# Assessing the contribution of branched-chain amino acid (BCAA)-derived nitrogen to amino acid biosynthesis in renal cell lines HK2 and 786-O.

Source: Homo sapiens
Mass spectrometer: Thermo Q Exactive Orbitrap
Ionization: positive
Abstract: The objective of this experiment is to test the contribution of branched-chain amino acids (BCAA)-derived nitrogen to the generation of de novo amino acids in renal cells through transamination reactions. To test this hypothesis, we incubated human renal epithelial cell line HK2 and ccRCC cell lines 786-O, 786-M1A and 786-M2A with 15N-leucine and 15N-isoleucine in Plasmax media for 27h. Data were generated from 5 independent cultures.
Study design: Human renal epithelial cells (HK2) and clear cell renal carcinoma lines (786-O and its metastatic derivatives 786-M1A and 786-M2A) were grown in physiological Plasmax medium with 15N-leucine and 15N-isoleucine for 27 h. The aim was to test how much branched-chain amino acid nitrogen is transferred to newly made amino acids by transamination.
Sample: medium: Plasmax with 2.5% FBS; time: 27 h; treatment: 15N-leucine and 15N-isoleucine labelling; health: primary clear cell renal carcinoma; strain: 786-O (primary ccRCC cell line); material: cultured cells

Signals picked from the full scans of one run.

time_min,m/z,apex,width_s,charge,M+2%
3.41,83.060,2.0e6,10,-,-
3.43,114.066,1.3e8,12,1,-
3.43,227.124,7.1e6,9,1,-
3.43,136.048,6.1e6,10,1,-
3.43,115.069,5.6e6,12,1,-
3.43,115.063,1.4e6,9,1,-
3.45,84.044,1.1e6,8,-,-
3.47,124.086,2.0e6,12,-,-
3.47,241.154,1.7e6,203,1,-
3.54,210.133,8.3e6,15,1,1
3.54,84.044,1.2e6,5,-,-
3.58,189.073,3.9e6,12,1,-
3.58,83.060,2.0e6,9,-,-
3.65,166.086,5.0e7,12,1,-
3.65,120.080,2.0e7,12,1,-
3.65,103.054,1.4e6,8,1,-
3.71,124.086,2.0e6,22,-,-
3.71,84.044,1.1e6,12,-,-
3.80,104.070,4.8e6,34,-,-
3.95,114.091,2.2e6,46,-,-
4.03,83.060,1.9e6,26,-,-
4.06,87.093,1.7e6,6,-,-
4.10,124.086,2.0e6,8,-,-
4.12,101.071,1.6e6,28,-,-
4.12,84.044,1.3e6,9,-,-
4.14,83.060,2.0e6,5,-,-
4.16,87.093,3.5e6,6,1,-
4.18,133.098,3.7e7,18,1,-
4.18,134.102,2.6e6,17,1,-
4.18,124.086,1.9e6,5,-,-
4.23,83.060,2.2e6,21,-,-
4.25,104.070,4.6e6,14,-,-
4.27,204.122,1.3e8,18,1,1
4.27,162.075,4.5e6,17,1,-
4.31,163.072,1.4e6,18,-,-
4.33,124.086,2.1e6,31,-,-
4.35,84.044,1.3e6,18,1,-
4.38,118.081,1.3e6,8,-,-
4.42,118.089,1.7e6,16,-,-
4.42,127.072,1.6e6,14,-,-
4.42,118.072,1.3e6,6,-,-
4.44,119.089,1.4e7,16,1,-
4.48,118.086,2.6e8,18,1,-
4.53,132.101,2.2e7,37,1,-
4.53,87.093,3.3e6,15,-,-
4.53,86.096,2.9e6,16,1,-
4.59,104.070,5.4e6,31,-,-
4.59,83.060,2.5e6,15,-,-
4.59,101.071,1.6e6,54,-,-
4.68,248.148,5.3e6,22,1,1
4.70,133.031,2.9e6,9,1,-
4.72,150.058,1.2e7,19,1,5
4.72,141.113,1.3e6,215,1,-
4.79,133.031,3.0e6,10,-,-
4.79,83.060,1.7e6,6,-,-
4.79,84.044,1.2e6,13,-,-
4.87,104.070,4.7e6,8,-,-
5.02,124.086,1.9e6,12,-,-
5.04,104.070,5.5e6,53,-,-
5.04,234.076,4.4e6,104,-,-
5.04,159.091,2.3e6,19,1,-
5.04,84.044,1.2e6,12,-,-
5.09,205.096,3.8e7,21,1,1
5.09,188.070,2.6e7,19,1,1
5.13,124.086,2.1e6,12,-,-
5.21,124.086,2.0e6,22,-,-
5.41,142.159,1.7e7,20,1,1
5.54,143.162,1.1e6,10,-,-
5.62,80.131,3.8e6,6,-,-
5.64,128.143,1.8e6,17,1,-
5.66,111.066,1.7e6,210,-,-
5.66,125.130,1.2e6,8,1,-
5.68,83.060,2.2e6,23,-,-
5.68,114.091,2.0e6,10,-,-
5.68,84.044,1.3e6,24,-,-
5.71,166.107,1.6e6,20,-,-
5.71,119.089,1.5e6,6,1,-
5.77,118.086,3.0e7,23,1,1
5.77,119.083,2.5e6,24,-,-
5.79,80.131,9.8e6,19,-,-
5.79,119.089,1.7e6,14,1,-
5.81,114.091,2.0e6,57,-,-
5.81,100.112,1.1e6,9,-,-
5.83,80.131,8.8e6,15,1,-
5.83,171.112,6.5e6,247,-,-
5.85,126.136,8.0e7,20,1,1
5.85,364.267,1.6e6,18,1,-
5.87,194.084,8.0e6,72,1,5
5.87,125.130,2.1e6,18,-,-
5.87,130.159,2.1e6,9,-,-
5.87,142.159,1.7e6,23,-,-
5.87,167.162,1.6e6,21,1,-
5.90,212.094,4.2e7,100,1,5
5.90,124.087,2.3e6,23,-,-
5.92,83.060,2.2e6,13,-,-
5.94,130.159,2.2e6,8,1,-
5.96,124.086,2.3e6,43,-,-
5.98,170.092,5.4e6,23,1,-
6.00,101.071,1.7e6,57,-,-
6.04,83.060,2.5e6,9,-,-
6.04,118.070,1.7e6,6,-,-
6.08,116.070,3.8e8,8,-,-
6.17,116.070,5.8e8,5,-,-
6.19,354.201,1.4e6,30,1,-
6.19,309.146,1.2e6,25,1,-
6.21,116.066,4.8e6,10,-,-
6.21,116.076,3.4e6,21,-,-
6.23,116.064,1.8e6,9,-,-
6.25,117.073,4.0e7,7,-,-
6.27,327.157,5.6e6,26,-,-
6.29,116.070,7.3e8,19,1,1
6.29,117.067,8.0e7,28,1,-
6.29,157.097,3.6e6,31,-,-
6.29,160.034,1.2e6,24,-,-
6.31,138.052,1.5e6,24,-,-
6.33,116.066,5.8e6,9,-,-
6.33,116.057,3.2e6,20,-,-
6.33,231.133,1.7e6,20,-,-
6.35,117.073,4.0e7,16,1,1
6.35,116.036,1.9e6,18,-,-
6.35,194.047,1.5e6,25,-,-
6.35,116.078,1.3e6,15,-,-
6.37,116.066,4.6e6,28,-,-
6.37,83.060,2.6e6,9,-,-
6.37,116.077,1.8e6,21,1,-
6.37,84.044,1.4e6,36,-,-
6.40,118.074,3.0e6,30,-,-
6.40,116.106,1.1e6,7,-,-
6.42,116.083,2.7e6,16,-,-
6.42,116.059,2.1e6,14,1,-
6.42,116.085,1.4e6,15,-,-
6.42,100.112,1.2e6,48,-,-
6.44,116.067,4.6e6,6,-,-
6.54,83.060,2.3e6,6,-,-
6.63,117.073,1.0e7,5,-,-
6.63,83.060,2.1e6,8,-,-
6.67,117.073,4.4e6,4,-,-
6.73,117.073,2.6e6,5,-,-
6.86,114.091,1.3e6,8,-,-
6.92,162.132,1.2e6,5,1,-
6.95,442.058,1.1e6,29,-,-
6.97,162.112,4.3e8,10,-,-
6.97,711.067,1.6e7,33,1,-
6.97,717.058,8.8e6,32,1,43
6.97,338.049,3.4e6,32,-,-
6.97,340.046,2.9e6,32,-,-
6.97,336.052,1.8e6,29,-,-
6.97,100.112,1.4e6,13,-,-
6.97,393.049,1.3e6,28,-,-
6.97,721.052,1.2e6,31,-,-
6.97,391.052,1.2e6,31,-,-
6.97,552.058,1.2e6,22,-,-
6.97,342.043,1.1e6,29,-,-
6.99,713.064,2.0e7,32,1,78
6.99,709.070,8.0e6,31,1,-
6.99,499.055,3.6e6,31,-,-
6.99,446.052,3.1e6,32,-,-
6.99,444.055,2.9e6,31,-,-
6.99,497.058,2.9e6,31,-,-
6.99,501.052,2.7e6,31,-,-
6.99,448.049,2.2e6,28,-,-
6.99,707.073,1.9e6,34,-,-
6.99,285.046,1.3e6,33,-,-
7.01,503.049,1.3e6,32,-,-
7.07,100.112,1.4e6,31,-,-
7.12,182.080,3.4e7,10,1,-
7.12,136.075,6.4e6,14,1,-
7.12,165.054,5.8e6,13,1,-
7.12,123.044,2.0e6,11,-,-
7.12,84.044,1.4e6,51,-,-
7.14,163.115,7.5e7,11,-,-
7.14,239.138,5.4e6,135,1,-
7.14,122.081,2.8e6,13,-,-
7.14,162.100,1.9e6,9,-,-
7.14,170.092,1.8e6,14,-,-
7.14,162.125,1.4e6,13,-,-
7.16,162.121,3.1e6,22,-,-
7.16,83.060,2.5e6,47,-,-
7.16,162.054,2.0e6,14,-,-
7.16,117.073,1.8e6,23,1,-
7.18,162.105,8.2e6,22,-,-
7.18,162.130,3.0e6,8,-,-
7.18,162.168,2.2e6,16,-,-
7.20,162.096,2.1e6,9,-,-
7.22,163.109,4.1e6,25,-,-
7.22,102.091,2.0e6,25,-,-
7.24,162.112,1.1e9,26,1,1
7.29,162.087,2.3e6,13,1,-
7.29,162.139,1.4e6,8,-,-
7.31,162.118,4.4e6,36,-,-
7.31,162.090,4.3e6,22,1,-
7.31,162.137,2.6e6,17,-,-
7.33,162.056,2.3e6,18,-,-
7.33,101.071,1.9e6,23,-,-
7.35,124.087,2.2e6,42,-,-
7.43,114.091,2.2e6,35,-,-
7.46,146.117,2.0e6,19,-,-
7.48,104.070,6.3e6,12,-,-
7.50,124.086,2.0e6,11,1,-
7.50,101.071,1.8e6,13,-,-
